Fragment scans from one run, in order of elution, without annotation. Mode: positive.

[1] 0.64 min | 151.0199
66.0185 25
67.0165 9
68.9816 100
69.9830 8
70.9799 13
82.0134 26
86.9933 27
87.9909 6
96.9871 13
100.0234 7
110.0094 30
111.0147 11
128.0195 29
129.0442 8

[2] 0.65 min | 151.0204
66.0192 26
67.0168 4
68.9816 100
69.9832 12
70.9789 11
82.0137 27
83.0176 4
86.9923 20
96.9873 14
100.0238 4
110.0089 56
111.0093 8
112.0117 4
128.0196 22

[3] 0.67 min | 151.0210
66.0188 31
67.0200 4
68.9818 100
69.9820 10
70.9805 6
82.0134 19
86.9931 21
87.9942 4
96.9894 10
110.0093 42
111.0074 8
112.0034 8
128.0198 21
129.0190 4

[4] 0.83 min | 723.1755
381.0772 100
382.0828 19
383.0882 13

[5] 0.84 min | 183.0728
59.0463 7
61.0271 13
69.0328 100
70.0360 7
71.0494 8
72.0558 7
81.0337 7
83.0479 34
85.0288 41
86.0960 12
87.0419 10
91.0526 13
99.0417 12
111.0478 7

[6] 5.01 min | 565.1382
379.0927 26
409.0933 68
427.1006 100
428.1043 41
445.1134 37
457.1139 29
469.1104 30
481.1151 21
493.1158 33
499.1283 37
511.1227 72
529.1334 62
530.1442 21
547.1423 46

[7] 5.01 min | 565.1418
379.0838 44
409.0901 88
427.1055 100
445.1064 27
457.1092 36
469.1081 30
475.1190 28
481.1179 45
493.1175 31
499.1271 38
511.1152 68
529.1331 60
530.1368 34
547.1447 55

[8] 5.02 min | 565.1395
379.0797 46
391.0869 27
409.0903 89
427.0994 100
445.1152 37
457.1106 32
469.1173 27
481.1080 35
493.1160 31
499.1245 45
511.1261 72
512.1279 34
529.1322 80
547.1430 55

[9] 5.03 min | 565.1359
379.0833 35
397.0866 21
409.0903 73
427.1008 100
445.1079 29
469.1156 25
475.1160 16
481.1170 20
493.1170 26
499.1252 27
511.1241 60
529.1277 37
530.1371 27
547.1530 40

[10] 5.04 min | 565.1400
379.0832 67
391.0713 28
409.0903 100
427.1037 100
428.1036 25
445.1060 40
481.1119 36
493.1093 30
499.1292 40
511.1294 75
512.1310 32
529.1329 79
530.1392 29
547.1448 46

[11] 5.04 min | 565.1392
379.0825 34
391.0883 26
409.0916 73
427.1009 100
428.1047 26
445.1108 28
475.1144 21
481.1129 27
499.1261 31
511.1242 62
512.1185 25
529.1321 51
530.1372 31
547.1397 36

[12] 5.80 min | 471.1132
71.0490 31
85.0279 39
86.0328 3
129.0551 21
147.0645 10
163.0393 100
164.0448 7
181.0495 6
325.0915 12
326.0961 3

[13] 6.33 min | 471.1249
71.0488 10
85.0259 16
97.0257 4
111.0467 4
163.0382 100
164.0558 4
294.1693 4
325.1091 4

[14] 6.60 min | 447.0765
85.0275 5
271.0586 100
272.0611 24
287.0561 45
288.0526 7

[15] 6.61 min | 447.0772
85.0279 3
109.0255 2
128.0531 2
145.0542 3
147.0470 2
271.0598 100
272.0635 13
273.0687 2
287.0552 20
288.0586 2

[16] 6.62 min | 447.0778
271.0616 100
272.0623 17
273.0933 2
287.0504 11
287.0940 3

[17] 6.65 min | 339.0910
69.0315 7
83.0231 3
97.0252 5
117.0324 9
145.0277 35
177.0543 100
178.0599 17
195.0710 3

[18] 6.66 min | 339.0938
81.0331 4
85.0319 4
97.0264 7
117.0359 6
145.0282 35
146.0284 4
149.0660 4
177.0544 100
178.0548 14
321.0915 3

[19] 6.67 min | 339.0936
81.0339 4
85.0277 6
89.0350 3
97.0274 8
109.0263 3
117.0361 7
145.0301 40
146.0298 4
149.0632 4
177.0550 100
178.0564 10
195.0649 3
204.0952 3
279.0847 3

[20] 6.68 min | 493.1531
145.0300 6
177.0549 100
177.1465 6
178.0626 9
195.0728 5
265.1543 5
339.1077 12
340.1232 6

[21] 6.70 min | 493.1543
97.0194 4
177.0547 100
178.0563 16
195.0686 6
221.0864 5
321.0801 6
339.1101 29

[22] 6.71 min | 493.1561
117.0308 10
145.0289 9
177.0556 100
178.0562 14
245.0860 5
318.2336 5
339.1042 38
340.1226 5

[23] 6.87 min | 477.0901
163.0401 8
177.0518 18
301.0673 100
302.0784 15
322.1067 4

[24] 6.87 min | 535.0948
69.0323 11
81.0356 7
85.0288 8
99.0410 8
109.0343 10
117.0611 7
127.0435 10
145.0473 11
159.0295 15
160.0223 7
287.0553 100
287.1469 8
288.0545 12
288.1124 8

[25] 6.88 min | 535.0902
69.0315 9
85.0264 6
109.0364 5
127.0389 13
128.0599 5
145.0514 10
159.0242 4
287.0555 100
288.0674 12
288.1149 7

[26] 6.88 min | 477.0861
145.0394 5
163.0391 7
177.0544 26
178.0539 3
226.9427 3
248.2144 4
301.0707 100
302.0766 22
303.0901 3
414.7066 3

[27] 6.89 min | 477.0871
163.0352 4
177.0540 26
301.0709 100
302.0717 16
303.0728 3
321.0993 3
339.1194 3
477.0916 4

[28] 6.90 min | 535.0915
81.0312 4
85.0277 8
97.0276 4
99.0433 7
105.0158 3
109.0285 8
127.0381 16
129.0188 4
145.0491 5
159.0319 10
177.0474 3
231.0462 6
287.0545 100
288.0699 7

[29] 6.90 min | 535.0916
69.0320 3
73.0312 2
85.0294 7
87.0082 4
99.0502 4
109.0267 8
123.1125 3
127.0384 13
145.0522 3
159.0266 3
231.0476 4
287.0533 100
287.1786 3
288.0604 14

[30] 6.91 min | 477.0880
127.0390 3
163.0402 7
164.0367 3
172.1618 3
177.0566 19
178.0662 7
301.0727 100
302.0805 16
303.0768 6

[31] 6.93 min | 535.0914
81.0323 4
85.0279 8
87.0076 3
105.0173 4
109.0299 7
120.8629 3
127.0412 14
129.0309 3
145.0483 8
159.0277 5
231.0542 5
287.0547 100
288.0544 21
288.1187 3

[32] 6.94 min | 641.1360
163.0358 3
163.0720 3
177.0529 23
178.0690 5
298.1049 3
303.0486 100
304.0576 12
325.0912 6
339.1114 5

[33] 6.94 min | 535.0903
69.0316 3
85.0278 8
97.0286 6
99.0455 3
105.0176 4
109.0282 6
127.0387 14
128.0550 4
145.0491 4
147.0250 3
159.0287 12
231.0551 5
287.0555 100
288.0634 15

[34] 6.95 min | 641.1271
85.0277 3
89.0427 3
145.0231 3
163.0347 4
177.0541 24
178.1225 3
303.0510 100
304.0552 17
305.0776 5
325.0934 3
339.1164 5

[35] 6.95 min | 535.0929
69.0344 4
73.0326 3
85.0282 12
87.0099 5
97.0285 3
105.0146 6
109.0277 10
127.0379 22
145.0518 6
146.0496 5
159.0304 10
213.0401 4
287.0554 100
288.0584 20

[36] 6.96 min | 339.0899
81.0329 7
85.0273 7
97.0323 6
109.0267 15
117.0368 10
145.0296 46
146.0418 9
149.0557 7
177.0537 100
177.1626 8
178.0605 13
305.3134 5

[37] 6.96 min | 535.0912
69.0344 2
85.0293 8
87.0056 3
99.0409 2
105.0180 3
109.0269 6
127.0378 13
145.0544 6
159.0303 7
231.0544 4
287.0537 100
288.0586 14

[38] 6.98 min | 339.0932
69.0336 8
81.0341 7
82.0501 5
99.0553 7
109.0270 10
127.0477 5
145.0285 28
146.0300 5
149.0612 6
177.0548 100
178.0557 17

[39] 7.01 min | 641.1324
177.0557 20
178.0599 2
303.0501 100
304.0522 19
339.1107 4
641.1405 3

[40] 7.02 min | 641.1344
145.0275 2
177.0543 23
178.0595 3
303.0496 100
304.0536 14
305.0587 2

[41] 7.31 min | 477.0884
163.0395 10
178.0526 7
281.2441 6
301.0710 100
302.0750 12
315.0937 14
317.1403 6
321.1053 5

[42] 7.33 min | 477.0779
163.0397 8
164.0525 5
178.0556 5
262.0117 5
301.0700 100
301.1455 11
302.0741 17
315.0894 14

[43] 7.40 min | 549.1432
83.0682 5
85.0272 13
97.0288 9
101.0586 23
121.0653 5
127.0376 22
145.0500 26
177.0529 22
201.1006 6
245.0994 10
287.0550 100
288.0616 17
339.1195 6
340.1993 6

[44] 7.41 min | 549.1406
85.0274 12
97.0284 8
101.0592 26
109.0257 10
127.0402 16
145.0492 18
163.0570 4
177.0566 12
178.0530 4
201.0744 7
245.1005 6
287.0543 100
288.0571 24
339.1051 4

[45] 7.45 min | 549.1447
85.0300 7
97.0279 7
101.0614 13
127.0407 14
128.0387 2
145.0483 22
177.0522 5
201.0773 4
245.1025 10
287.0541 100
288.0594 15
289.0587 3
329.0613 3
329.0923 4

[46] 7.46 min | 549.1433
85.0268 8
97.0280 10
101.0601 24
109.0267 3
109.0469 4
127.0385 16
145.0483 18
163.0600 5
201.0714 3
201.1017 4
245.1071 7
263.1068 4
287.0528 100
288.0592 25

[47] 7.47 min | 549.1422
69.0339 4
85.0296 7
97.0275 11
101.0592 17
102.0574 3
109.0301 3
127.0372 18
145.0504 20
163.0607 5
201.0746 3
245.1046 7
263.1099 3
287.0534 100
288.0524 15

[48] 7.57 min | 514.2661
99.0447 100
99.0819 8
100.0472 6
161.0802 14
249.1291 11
315.0878 5

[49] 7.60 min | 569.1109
109.0294 5
121.0293 100
122.0360 5
139.0386 15
223.0764 3
265.0699 26
265.1618 3
283.0884 8
283.1316 4
287.0562 56
288.0574 15
305.1396 3

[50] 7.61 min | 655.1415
150.0627 5
175.0319 6
177.0531 21
178.0602 5
317.0650 100
318.0729 21
325.1074 9
328.1034 4

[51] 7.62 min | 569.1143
97.0277 10
109.0285 5
109.1066 4
121.0288 100
122.0300 12
127.0413 7
139.0396 30
145.0488 7
265.0713 31
266.0694 8
283.0794 19
287.0549 88
288.0563 18
289.0596 4

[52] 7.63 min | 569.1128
81.0311 4
97.0281 11
121.0285 100
122.0313 16
127.0390 9
139.0396 18
145.0574 3
265.0695 28
283.0712 9
287.0536 65
287.1517 4
288.0638 8
289.0617 5

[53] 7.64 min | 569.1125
65.0372 3
97.0255 5
121.0276 100
122.0283 11
127.0370 8
139.0396 18
145.0555 3
265.0691 29
283.0777 10
283.1619 4
287.0529 56
288.0576 8

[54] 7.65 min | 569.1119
97.0353 7
121.0281 100
122.0349 9
127.0395 5
139.0383 24
145.0622 4
189.1306 4
265.0693 21
266.0734 7
283.0784 15
287.0561 48
288.0536 12

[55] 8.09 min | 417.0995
147.0402 5
271.0594 100
272.0604 25
273.0729 22

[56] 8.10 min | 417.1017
271.0602 100
272.0709 27
272.2715 3
273.0749 21

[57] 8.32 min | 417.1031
271.0600 100
272.0583 20
272.0960 13

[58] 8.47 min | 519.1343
71.0484 6
97.0487 4
109.0298 10
127.0388 14
135.1202 4
145.0507 4
178.0637 6
215.0892 19
216.0939 4
217.1535 4
235.1763 9
287.0527 100
288.0545 20

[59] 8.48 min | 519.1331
71.0486 8
85.0296 9
97.0289 6
109.0267 6
110.0291 5
127.0379 11
159.1317 5
167.1455 4
215.0905 20
217.1663 6
235.1746 8
237.1843 4
287.0548 100
288.0608 24

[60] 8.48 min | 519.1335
71.0492 4
81.0347 5
85.0287 8
109.0336 11
127.0382 14
137.0607 4
145.0499 5
168.1454 4
215.0905 23
286.9453 4
287.0531 100
288.0571 15

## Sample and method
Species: Eremophila warnesii
MS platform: micrOTOF-Q II
This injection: material: leaf extract; phylogenetic clade: h; setting: eremean
Project: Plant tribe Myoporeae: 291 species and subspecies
